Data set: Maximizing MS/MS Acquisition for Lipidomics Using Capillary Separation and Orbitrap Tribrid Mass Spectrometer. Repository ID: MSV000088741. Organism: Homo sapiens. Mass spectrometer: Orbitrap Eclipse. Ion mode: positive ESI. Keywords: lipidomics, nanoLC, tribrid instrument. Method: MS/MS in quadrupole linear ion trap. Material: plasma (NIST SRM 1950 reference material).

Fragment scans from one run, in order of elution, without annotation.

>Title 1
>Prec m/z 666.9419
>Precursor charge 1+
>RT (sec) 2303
Peak m/z     intensity
355.2790     228
369.2690     895
416.7080     418
428.9321     240
456.7430     214
459.0260     268
473.0020     295
474.0320     202
500.8580     876
513.5090     199
514.8521     374
515.8981     781
529.9330     309
540.9440     201
542.8411     971
582.9601     236
624.8790     1000
648.9390     286
END

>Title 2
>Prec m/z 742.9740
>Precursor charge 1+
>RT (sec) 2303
Peak m/z     intensity
184.0950     492
398.7671     164
411.6710     287
411.9770     215
425.6730     188
426.6890     170
453.8420     286
468.7521     217
469.1741     188
495.9271     705
510.7591     479
511.1240     328
537.9771     819
538.6490     148
570.3281     160
578.0960     145
619.5811     188
619.9100     1000
END

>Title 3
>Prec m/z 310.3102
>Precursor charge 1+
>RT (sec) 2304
Peak m/z     intensity
57.0461      430
59.9901      263
68.9980      306
71.0791      230
81.0220      148
83.0890      477
95.0830      172
97.0120      467
100.0890     145
101.0680     1000
107.0540     125
111.1190     187
121.1320     138
122.9520     285
149.1180     279
209.1921     125
265.1620     323
275.3450     149
END

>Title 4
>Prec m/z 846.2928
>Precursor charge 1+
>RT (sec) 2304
Peak m/z     intensity
146.9260     137
148.8851     484
167.0851     180
184.0450     398
221.0510     766
224.9480     848
226.9770     134
239.0560     1000
280.9861     104
286.0140     185
286.3230     261
295.0690     616
299.1080     589
358.7310     114
369.0480     319
761.2541     159
787.5190     156
804.2531     106
END

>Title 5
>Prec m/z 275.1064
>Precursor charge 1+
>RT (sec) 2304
Peak m/z     intensity
56.9940      162
71.0140      87
95.0951      179
105.0770     1000
109.0720     90
111.1151     82
121.1021     92
123.0520     335
135.1581     99
137.1221     100
149.0440     143
161.0831     88
164.9801     115
197.0480     382
201.1230     83
215.1080     106
239.1180     83
257.2291     385
END

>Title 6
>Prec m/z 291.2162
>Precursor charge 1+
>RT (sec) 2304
Peak m/z     intensity
56.9880      462
58.9050      156
81.0231      112
83.0761      91
85.0241      175
95.0810      236
97.0080      110
105.1030     292
109.0181     158
121.1520     1000
122.9030     89
162.9770     95
166.9390     120
178.9810     126
189.1310     118
196.9760     285
231.0910     171
273.1830     292
END

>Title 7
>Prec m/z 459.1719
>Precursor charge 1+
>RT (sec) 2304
Peak m/z     intensity
73.0131      247
91.0870      283
149.0410     894
150.0510     291
159.0130     710
166.9530     911
168.0100     260
221.0600     516
222.0880     627
225.0930     902
225.9610     498
239.0910     619
240.0240     826
298.8430     455
299.2491     303
300.0540     1000
370.0301     302
383.3370     861
END

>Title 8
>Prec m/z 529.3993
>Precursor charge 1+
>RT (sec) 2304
Peak m/z     intensity
85.0570      48
86.0350      88
103.0620     61
104.1171     1000
105.1010     185
111.0170     62
165.0740     49
184.0461     899
185.1850     168
286.1070     52
369.2320     668
394.0110     46
453.5491     80
474.3660     80
494.3221     49
495.3060     73
512.4940     149
513.2690     51
END

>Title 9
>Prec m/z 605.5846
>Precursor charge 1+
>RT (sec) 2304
Peak m/z     intensity
83.0150      96
95.0971      148
97.1060      81
110.9651     94
156.1090     80
202.1891     92
206.1170     77
299.2310     414
300.2991     722
346.0800     156
347.2410     397
431.7161     87
522.7270     79
565.0601     130
570.3171     104
571.6381     1000
571.9960     110
588.7900     191
END

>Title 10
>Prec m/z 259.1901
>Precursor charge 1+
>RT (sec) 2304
Peak m/z     intensity
54.9680      228
71.0480      206
98.9951      219
100.9870     206
111.0041     239
119.0940     248
122.9841     1000
128.9360     253
135.0010     215
147.0510     229
149.1231     295
174.9971     346
198.9981     185
203.1810     183
213.0201     209
217.1021     361
231.2500     236
241.0481     267
END

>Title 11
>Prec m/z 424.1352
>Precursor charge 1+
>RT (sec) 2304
Peak m/z     intensity
70.9860      46
85.0300      68
89.0620      43
99.0541      1000
102.1230     46
132.9960     86
239.1330     41
343.1121     41
352.2010     107
353.6680     346
354.2281     139
355.9741     83
382.0810     90
407.2610     46
END

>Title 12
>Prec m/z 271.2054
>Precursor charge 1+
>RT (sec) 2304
Peak m/z     intensity
57.0181      506
69.0270      305
81.1030      268
83.0301      272
87.9841      648
95.0310      365
97.0050      283
99.0530      238
109.0450     291
130.0350     263
141.9990     1000
145.0330     274
147.0060     545
155.0130     245
197.0441     246
211.0540     364
229.1281     374
253.2670     401
END

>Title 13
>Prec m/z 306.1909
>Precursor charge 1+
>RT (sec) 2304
Peak m/z     intensity
56.9330      76
71.0321      68
73.0270      84
87.0630      44
88.0790      189
99.0181      1000
112.9970     78
171.1361     50
218.9730     80
227.0960     43
229.1791     43
230.1691     42
246.0701     121
260.2160     42
264.2301     95
288.1431     46
END

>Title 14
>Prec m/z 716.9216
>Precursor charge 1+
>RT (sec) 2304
Peak m/z     intensity
356.8520     250
384.7900     521
386.0000     607
399.7220     252
400.8120     224
426.6540     303
427.8830     706
443.1680     227
469.8560     897
484.7881     246
511.9140     1000
516.0171     254
522.8740     245
543.8530     334
564.9220     413
579.9230     790
592.8540     329
606.9440     512
END

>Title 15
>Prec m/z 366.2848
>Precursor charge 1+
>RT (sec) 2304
Peak m/z     intensity
56.9580      1000
59.0310      367
69.0110      272
80.9390      266
83.0351      209
88.0790      282
95.0800      181
97.0380      528
101.0331     439
109.0730     209
111.0820     298
148.9480     208
157.0901     234
229.1520     141
264.0570     171
324.3521     188
331.2660     255
349.4260     140
END

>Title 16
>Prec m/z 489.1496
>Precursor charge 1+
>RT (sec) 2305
Peak m/z     intensity
91.0080      142
105.0410     711
119.0931     89
120.0240     114
122.9710     710
135.0860     87
166.9570     83
237.2431     101
240.9530     77
326.9951     106
328.2561     124
375.9780     73
393.3360     77
401.0380     241
411.1240     1000
418.9190     370
429.1900     135
443.1540     161
END

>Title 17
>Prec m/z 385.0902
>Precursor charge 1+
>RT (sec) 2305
Peak m/z     intensity
73.0670      164
91.1230      162
99.0411      107
102.0490     51
149.0580     163
166.9491     147
221.0970     388
225.0170     986
226.9990     163
239.0181     451
281.0900     49
295.0660     122
299.0821     250
313.1041     50
356.7300     1000
END

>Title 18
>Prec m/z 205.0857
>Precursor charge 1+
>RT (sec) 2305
Peak m/z     intensity
56.9760      141
88.0941      280
101.0200     128
115.0530     351
119.0750     170
123.0620     130
124.1111     139
124.9210     149
135.1160     129
145.9651     196
149.0900     304
149.9670     1000
159.8380     239
160.1411     206
163.9700     444
178.1161     344
188.0620     339
191.0761     375
END

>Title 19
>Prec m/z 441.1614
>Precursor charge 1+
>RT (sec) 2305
Peak m/z     intensity
56.9200      106
59.0041      226
59.9890      66
83.1060      63
99.0570      227
100.0031     109
117.1010     91
181.0160     100
284.7660     76
295.0190     61
352.9320     148
355.6781     115
357.8630     419
371.7670     1000
382.2880     221
399.4120     128
399.8581     98
424.4790     126
END

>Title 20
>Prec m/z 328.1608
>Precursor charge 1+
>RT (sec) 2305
Peak m/z     intensity
56.9730      105
73.0751      73
99.0601      177
111.1531     74
154.0300     49
221.1380     832
225.0100     358
227.0390     78
232.9200     60
239.1451     1000
244.1840     44
251.9891     73
END

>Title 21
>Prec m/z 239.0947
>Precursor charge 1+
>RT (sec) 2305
Peak m/z     intensity
57.0670      322
69.0030      226
72.9740      358
73.9551      81
83.1030      108
85.0191      117
91.0010      198
95.0521      94
96.9670      148
102.8820     88
107.0340     137
109.0810     88
158.0640     188
194.1781     264
195.0390     114
197.9461     137
222.0571     1000
223.2131     97
END

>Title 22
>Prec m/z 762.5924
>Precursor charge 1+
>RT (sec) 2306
Peak m/z     intensity
184.0011     1000
185.0531     261
186.0630     106
END

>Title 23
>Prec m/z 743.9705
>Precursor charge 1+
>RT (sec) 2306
Peak m/z     intensity
184.0570     110
384.8720     76
399.6741     184
400.3760     75
412.7130     279
413.1270     94
427.7050     336
454.7390     604
468.7130     135
469.7780     251
496.8980     571
511.8770     692
525.9141     132
538.9481     1000
578.7161     141
579.0410     117
620.8680     818
743.9650     608
END

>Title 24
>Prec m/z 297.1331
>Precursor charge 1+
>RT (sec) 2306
Peak m/z     intensity
55.0040      193
56.9530      219
69.0450      120
70.9840      120
72.9560      234
81.0530      167
83.1171      125
85.1120      78
91.0950      282
97.0980      116
111.1050     81
121.0120     78
225.0230     315
226.0830     180
226.9931     1000
228.9150     135
281.0420     100
283.0141     148
END

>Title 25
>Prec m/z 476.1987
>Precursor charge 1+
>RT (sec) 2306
Peak m/z     intensity
123.1330     235
142.0990     1000
148.9791     369
149.9711     257
150.9370     267
221.9601     285
223.0730     272
224.9940     399
227.0311     331
240.1280     347
241.1411     449
284.1460     264
297.0851     237
300.0681     413
300.9120     319
302.0950     601
371.2280     287
372.0170     650
END

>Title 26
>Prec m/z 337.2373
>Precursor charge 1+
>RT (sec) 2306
Peak m/z     intensity
56.9420      485
68.9511      165
83.1040      239
87.0060      283
94.9990      250
97.0720      188
109.0570     220
147.1160     174
175.1950     172
189.0240     195
203.0270     217
217.0941     174
221.1540     514
239.0091     210
249.1711     1000
277.2560     767
281.0291     208
319.2020     288
END

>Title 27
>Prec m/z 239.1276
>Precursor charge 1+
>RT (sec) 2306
Peak m/z     intensity
54.9161      68
56.9870      276
58.9760      76
69.0500      100
71.0851      87
72.9390      346
91.0691      465
95.0270      107
97.0660      81
105.0160     302
109.0670     117
111.0510     69
119.0041     91
122.9941     140
133.0470     128
197.0801     95
203.2140     74
221.0901     1000
END

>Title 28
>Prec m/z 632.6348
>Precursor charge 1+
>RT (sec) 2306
Peak m/z     intensity
252.2740     61
264.2930     1000
282.2640     179
354.8891     67
424.8570     113
466.3881     45
466.9030     199
481.9270     49
508.9260     146
523.8411     47
550.9050     158
614.6201     76
END

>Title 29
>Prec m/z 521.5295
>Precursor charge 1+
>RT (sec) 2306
Peak m/z     intensity
56.9200      311
69.0480      303
70.9801      458
81.0891      387
104.0770     757
109.0400     664
123.1640     497
135.0751     379
148.9750     420
153.1860     334
162.9730     366
184.0940     1000
185.0630     481
191.1891     303
219.2080     911
237.2370     563
265.1840     405
480.0630     359
END

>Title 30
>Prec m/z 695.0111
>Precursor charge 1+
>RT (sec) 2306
Peak m/z     intensity
72.9210      105
149.0820     385
167.0280     187
221.0850     951
225.0770     700
227.0270     115
239.0701     1000
295.1440     732
299.0000     686
313.0050     211
355.0171     114
369.1110     552
429.0131     79
471.8400     110
513.7730     126
528.8890     82
556.0140     349
587.9740     118
END

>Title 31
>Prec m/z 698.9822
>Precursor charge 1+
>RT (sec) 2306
Peak m/z     intensity
149.0360     399
167.0960     241
221.0000     767
222.0020     292
225.1380     950
226.0110     272
238.9561     1000
240.1461     486
295.1301     328
295.9710     371
299.1100     715
300.1360     308
313.0991     260
369.1910     295
370.0850     493
430.8070     161
514.7200     186
635.0190     482
END

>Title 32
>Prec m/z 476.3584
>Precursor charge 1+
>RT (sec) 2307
Peak m/z     intensity
72.9830      113
91.0871      100
117.0390     40
148.9910     546
167.0000     493
221.0790     863
225.0560     835
226.8620     72
227.1770     63
239.0670     1000
281.1060     190
285.0450     58
295.0230     775
299.0620     860
313.0941     147
355.1121     126
369.1081     734
381.3460     135
END

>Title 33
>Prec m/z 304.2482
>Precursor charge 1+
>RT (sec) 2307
Peak m/z     intensity
57.0551      50
69.0281      465
72.9761      51
98.9801      118
111.0630     1000
113.0380     113
117.0630     42
143.1010     44
159.0991     52
214.8780     43
269.2560     55
286.1150     46
END

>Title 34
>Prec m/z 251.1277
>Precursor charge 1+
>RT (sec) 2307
Peak m/z     intensity
56.9751      149
58.9011      1000
95.0460      154
98.9721      218
120.1420     81
121.0520     45
135.0570     44
148.9950     228
152.9480     83
177.0790     47
233.0630     157
END

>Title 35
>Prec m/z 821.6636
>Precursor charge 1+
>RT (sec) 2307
Peak m/z     intensity
183.9521     714
185.1030     102
495.6570     39
517.7170     34
550.3040     34
593.6160     55
621.5880     52
628.8390     36
638.4391     205
638.7600     60
709.7081     34
762.6260     106
765.6960     33
821.6630     1000
END

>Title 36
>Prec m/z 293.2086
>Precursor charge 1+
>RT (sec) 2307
Peak m/z     intensity
56.9481      69
58.9371      47
69.0261      45
83.0690      41
95.0060      53
101.0151     415
109.0601     80
121.0301     60
123.1040     1000
135.1520     45
148.9800     204
197.0830     140
209.1690     51
237.0580     61
END

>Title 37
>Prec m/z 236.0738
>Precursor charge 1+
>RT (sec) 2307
Peak m/z     intensity
55.9110      133
56.9690      347
58.0340      121
58.8950      50
77.0120      95
95.0080      429
102.0430     66
104.0720     181
104.9670     86
133.0661     41
135.0690     81
140.9471     454
171.0201     43
179.0640     73
180.1820     226
218.9850     1000
END

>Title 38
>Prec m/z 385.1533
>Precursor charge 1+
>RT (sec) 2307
Peak m/z     intensity
73.0430      253
91.0450      246
148.9520     292
166.9420     194
221.0951     310
223.0570     381
225.0730     787
226.0180     292
226.9800     1000
229.1080     172
239.0300     219
241.1320     422
245.9441     228
299.1160     250
301.1830     214
331.0820     270
359.0270     250
369.2371     228
END

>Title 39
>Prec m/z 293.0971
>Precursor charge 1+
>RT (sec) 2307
Peak m/z     intensity
56.9910      80
58.9761      58
85.0870      57
95.0640      56
101.0051     411
109.0421     45
121.1540     44
123.0451     1000
149.0180     108
180.9260     67
196.9770     166
275.1700     131
END

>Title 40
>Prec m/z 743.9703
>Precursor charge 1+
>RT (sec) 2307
Peak m/z     intensity
184.0941     454
286.2760     1000
358.7551     94
414.8210     112
456.7080     78
469.7531     50
470.7191     49
471.8690     85
486.0271     103
498.8720     70
513.8060     175
527.6570     63
527.9600     58
540.9150     366
581.0490     71
604.4230     45
622.5390     69
622.9750     279
END

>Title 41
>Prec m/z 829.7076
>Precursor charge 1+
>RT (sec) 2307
Peak m/z     intensity
151.0821     130
184.0620     1000
285.0171     171
299.0710     531
301.2601     46
401.4260     56
550.3710     154
551.3951     76
563.4171     208
565.3481     48
565.7250     44
570.5320     42
624.6871     64
646.4980     344
770.5361     84
829.7111     594
END

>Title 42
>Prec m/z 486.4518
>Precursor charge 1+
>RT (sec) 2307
Peak m/z     intensity
60.0220      1000
81.0530      55
84.8770      81
88.0441      128
146.8100     75
185.1110     55
202.1101     82
284.1420     94
306.1001     70
358.3310     98
401.7661     96
402.1450     63
402.9000     111
415.3651     94
425.9880     93
430.1761     59
433.1790     90
486.4510     492
END

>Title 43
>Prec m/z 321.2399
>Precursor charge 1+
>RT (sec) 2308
Peak m/z     intensity
55.0380      436
57.0301      679
69.0220      1000
81.0230      682
83.0711      640
85.0590      300
94.9800      756
97.0600      746
98.8670      768
109.0960     590
111.0511     785
121.0370     483
123.0700     355
125.1331     288
135.1750     477
149.1091     561
163.0980     308
303.1521     520
END

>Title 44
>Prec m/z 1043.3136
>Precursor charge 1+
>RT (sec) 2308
Peak m/z     intensity
371.6610     110
384.9910     166
396.2120     129
399.7001     149
424.8590     145
427.0890     140
456.7770     126
468.9120     558
483.8970     117
500.8490     164
510.8840     613
525.7811     220
550.9380     126
552.2940     120
553.0110     1000
584.9400     302
604.8151     135
698.9531     172
END

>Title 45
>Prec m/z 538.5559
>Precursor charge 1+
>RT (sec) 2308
Peak m/z     intensity
71.0160      87
83.1070      77
85.0180      109
97.0470      86
109.1331     113
125.0981     72
149.0531     112
153.1060     116
219.1860     137
237.2581     141
282.1680     77
356.6990     181
384.7210     609
412.6840     1000
454.6650     242
455.0330     122
496.7620     241
520.5240     73
END

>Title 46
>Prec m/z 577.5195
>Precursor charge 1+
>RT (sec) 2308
Peak m/z     intensity
66.9900      207
69.0710      447
71.1020      389
80.9760      668
83.0591      871
85.0380      493
97.0161      1000
109.1050     590
111.1360     162
121.0690     277
123.0571     524
125.0750     207
135.0800     181
149.0320     271
163.0891     225
239.2320     451
265.1860     695
298.9921     179
END

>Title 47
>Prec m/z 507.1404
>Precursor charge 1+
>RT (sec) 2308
Peak m/z     intensity
83.0070      114
104.0000     151
123.0530     1000
124.0551     220
353.3871     115
353.9030     254
356.9171     106
380.6741     67
381.7000     451
382.1630     72
391.9180     92
395.7960     79
412.1740     244
423.2560     119
423.6680     278
424.0770     64
465.8680     126
478.1250     92
END

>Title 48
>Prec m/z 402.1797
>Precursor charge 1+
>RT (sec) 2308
Peak m/z     intensity
73.0920      114
99.0851      1000
99.9430      422
148.9951     214
166.9660     147
171.0810     148
221.0360     323
222.0710     403
225.0491     646
226.0791     783
226.9371     137
238.9570     380
240.0361     445
295.0970     215
296.1471     669
299.0410     125
300.0110     311
314.1200     177
END

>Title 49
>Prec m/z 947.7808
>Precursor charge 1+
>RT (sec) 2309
Peak m/z     intensity
81.0960      790
104.8530     426
119.0341     492
120.1451     303
121.1180     973
137.0811     513
160.9401     351
175.0950     317
204.2460     366
269.1880     304
337.3340     663
601.1421     424
601.5190     374
602.3390     310
625.3110     425
625.6431     1000
626.6060     524
652.6210     344
END

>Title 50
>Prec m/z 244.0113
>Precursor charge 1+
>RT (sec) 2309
Peak m/z     intensity
54.9630      536
83.0940      865
83.9911      369
97.0140      209
99.0340      858
109.0541     341
121.0791     246
133.0730     380
144.9780     288
149.0600     233
160.9541     647
162.8990     1000
170.9910     233
179.0010     233
189.0890     253
203.0241     247
217.0331     458
227.1141     310
END

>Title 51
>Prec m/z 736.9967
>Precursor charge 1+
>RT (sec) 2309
Peak m/z     intensity
356.9130     187
384.6560     537
425.9420     195
426.7270     823
510.9160     625
512.9041     267
513.8351     256
514.7860     222
525.8840     506
537.9421     204
552.9280     398
616.9791     276
620.0341     288
621.0540     251
658.6500     274
659.0160     1000
695.1100     199
719.0720     303
END

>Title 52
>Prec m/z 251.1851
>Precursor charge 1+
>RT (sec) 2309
Peak m/z     intensity
56.9531      510
58.9330      713
59.9780      305
81.0620      129
99.0200      166
120.9720     182
149.0231     167
150.0891     115
152.0101     127
164.0340     179
196.1620     1000
206.1400     137
209.2100     208
210.0230     154
219.0681     140
224.1480     354
234.1141     320
235.0680     850
END

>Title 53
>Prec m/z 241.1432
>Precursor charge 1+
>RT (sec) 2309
Peak m/z     intensity
54.9670      520
56.9920      1000
68.9601      947
71.0311      553
81.0770      334
83.0100      816
85.0370      354
94.9900      375
97.0550      644
104.9660     398
109.1210     703
111.0550     355
121.0720     433
157.0710     425
171.1480     269
185.1500     593
199.0410     266
222.9660     660
END

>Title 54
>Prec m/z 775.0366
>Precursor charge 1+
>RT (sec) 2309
Peak m/z     intensity
184.0600     120
221.0630     56
314.3290     388
315.3101     1000
383.8350     104
398.7900     70
425.8260     136
440.9110     58
467.8441     129
482.8540     105
510.0150     322
513.8420     169
541.9971     197
551.9551     55
578.0460     91
590.8331     93
605.1670     100
714.9770     164
END

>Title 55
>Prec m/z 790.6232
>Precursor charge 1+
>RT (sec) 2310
Peak m/z     intensity
80.9381      42
86.0061      52
184.0690     1000
185.0630     189
186.0640     94
523.4840     53
END

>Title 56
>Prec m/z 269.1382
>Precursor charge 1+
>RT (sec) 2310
Peak m/z     intensity
54.9170      439
57.0191      504
58.0190      109
68.9530      190
71.0480      323
80.9481      91
82.0640      85
82.9660      82
99.0361      1000
100.0520     442
110.0231     81
158.0860     386
168.0460     127
200.1081     191
210.1291     92
227.7770     110
228.1051     280
253.0951     211
END

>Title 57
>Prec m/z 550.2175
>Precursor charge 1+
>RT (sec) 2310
Peak m/z     intensity
221.1920     69
222.1080     65
223.0740     51
227.0391     45
239.0750     98
240.1050     69
241.0840     64
242.2501     41
357.0650     68
383.7350     57
384.7751     1000
425.7680     42
426.8130     716
468.8310     337
510.7931     77
511.1201     63
END

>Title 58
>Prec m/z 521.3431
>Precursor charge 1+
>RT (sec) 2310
Peak m/z     intensity
57.0550      480
71.0110      532
81.0250      354
83.0820      571
85.0211      409
95.0850      704
97.0920      366
104.0831     635
109.0851     477
121.1160     430
123.1250     338
135.1790     408
184.0720     1000
191.0801     331
209.1671     308
219.2270     502
237.1750     441
265.1841     313
END

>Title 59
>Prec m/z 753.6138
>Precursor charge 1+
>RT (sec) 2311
Peak m/z     intensity
86.1140      52
184.0410     1000
185.0410     308
186.0590     112
570.6090     72
END

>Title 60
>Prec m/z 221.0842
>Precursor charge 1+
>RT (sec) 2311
Peak m/z     intensity
44.9480      46
57.0280      89
73.0031      190
75.0581      81
90.9950      186
92.0380      42
93.0020      132
95.0480      60
107.0100     49
121.0940     41
138.9830     57
149.0000     1000
177.1250     67
181.0440     100
209.0730     62
END

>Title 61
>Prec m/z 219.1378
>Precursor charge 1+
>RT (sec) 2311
Peak m/z     intensity
54.9791      96
55.9091      51
83.0030      79
84.0270      109
100.0960     1000
101.0631     166
101.9430     68
111.0670     146
112.0250     191
129.0590     87
134.0140     51
155.0280     114
156.0230     408
173.1121     47
174.1610     163
183.0761     54
200.0490     53
203.1460     82
END

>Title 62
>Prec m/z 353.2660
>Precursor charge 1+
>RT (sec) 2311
Peak m/z     intensity
56.9890      1000
58.9650      245
68.9810      322
71.0141      493
80.9730      195
85.0030      263
95.0610      609
97.0990      337
98.9880      733
108.9641     206
111.1451     554
123.0100     329
125.0150     188
229.1671     231
233.0790     566
293.3420     255
295.0211     187
335.1501     484
END

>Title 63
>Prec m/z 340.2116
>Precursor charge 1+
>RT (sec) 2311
Peak m/z     intensity
55.0121      257
56.9190      1000
69.0080      419
97.0171      363
98.0840      339
100.0220     845
102.1240     258
109.0980     275
165.0710     370
182.0980     371
209.1670     361
210.0641     721
213.1421     509
221.1410     461
227.0981     284
249.1950     680
305.1560     263
322.2070     283
END

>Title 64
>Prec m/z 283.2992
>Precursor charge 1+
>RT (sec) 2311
Peak m/z     intensity
54.9240      107
142.1241     1000
END

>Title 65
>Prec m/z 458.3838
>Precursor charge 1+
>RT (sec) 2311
Peak m/z     intensity
67.0200      86
73.9260      87
88.1150      267
102.1070     119
109.1490     278
127.1150     1000
131.9480     98
133.0900     87
152.9951     302
165.1190     88
181.0121     337
185.0010     105
199.0781     151
203.1810     329
308.2140     484
315.3100     131
355.9140     90
402.2650     176
END

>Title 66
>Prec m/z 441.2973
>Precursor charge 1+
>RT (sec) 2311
Peak m/z     intensity
56.9531      43
71.0221      51
82.9920      41
95.0710      54
99.0430      1000
109.0020     44
159.0290     117
181.1210     48
265.2390     80
352.1130     319
381.3270     100
END

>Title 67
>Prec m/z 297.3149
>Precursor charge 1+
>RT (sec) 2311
Peak m/z     intensity
54.9330      341
56.9761      242
69.0790      122
71.0291      86
73.0261      182
81.0340      208
83.0800      115
85.0800      131
91.0910      184
97.0760      131
109.0380     84
225.0590     270
226.0480     199
227.0840     1000
228.9300     146
279.1050     84
280.9731     123
283.0820     139
END

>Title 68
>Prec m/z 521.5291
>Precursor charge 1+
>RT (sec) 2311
Peak m/z     intensity
57.0090      45
69.0050      61
71.0301      80
80.9910      46
86.0580      78
95.0620      64
104.0831     591
109.1330     66
111.0070     49
137.0630     46
139.1640     75
150.1751     42
184.0300     1000
236.9100     42
339.4130     60
368.7050     51
396.6561     74
504.4680     104
END

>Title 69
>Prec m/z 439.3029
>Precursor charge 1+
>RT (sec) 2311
Peak m/z     intensity
56.9850      144
85.0560      43
102.1030     66
327.1161     1000
379.3340     94
383.2200     976
421.1890     45
END

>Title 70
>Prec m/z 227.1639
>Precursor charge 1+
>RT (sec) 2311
Peak m/z     intensity
54.8931      1000
56.9830      40
73.0390      177
83.0640      537
95.0480      41
100.0860     92
121.0910     58
209.0890     45
END

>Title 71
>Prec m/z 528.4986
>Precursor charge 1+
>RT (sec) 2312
Peak m/z     intensity
86.0610      52
102.1400     203
104.0480     679
184.0231     1000
511.4240     169
END

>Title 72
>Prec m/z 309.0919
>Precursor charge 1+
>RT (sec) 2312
Peak m/z     intensity
57.0000      179
58.9660      1000
80.9671      52
82.9840      50
94.9740      57
109.1161     75
123.0050     448
213.0840     135
291.0950     55
END

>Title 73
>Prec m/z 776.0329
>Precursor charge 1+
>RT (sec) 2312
Peak m/z     intensity
315.3020     221
316.3741     226
357.0240     185
384.6690     359
400.7110     174
426.7770     571
468.8920     552
483.6590     140
509.6731     142
510.8720     1000
514.8800     571
527.0340     242
542.9271     595
553.0590     310
564.8480     174
578.9321     470
606.0031     344
716.0360     521
END

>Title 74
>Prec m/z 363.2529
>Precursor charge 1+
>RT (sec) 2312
Peak m/z     intensity
56.9870      567
81.1121      64
95.0290      76
149.0530     1000
195.0680     171
202.1830     89
216.0460     43
247.0961     41
250.9801     191
317.3641     79
334.9970     65
345.1371     73
363.2480     834
END
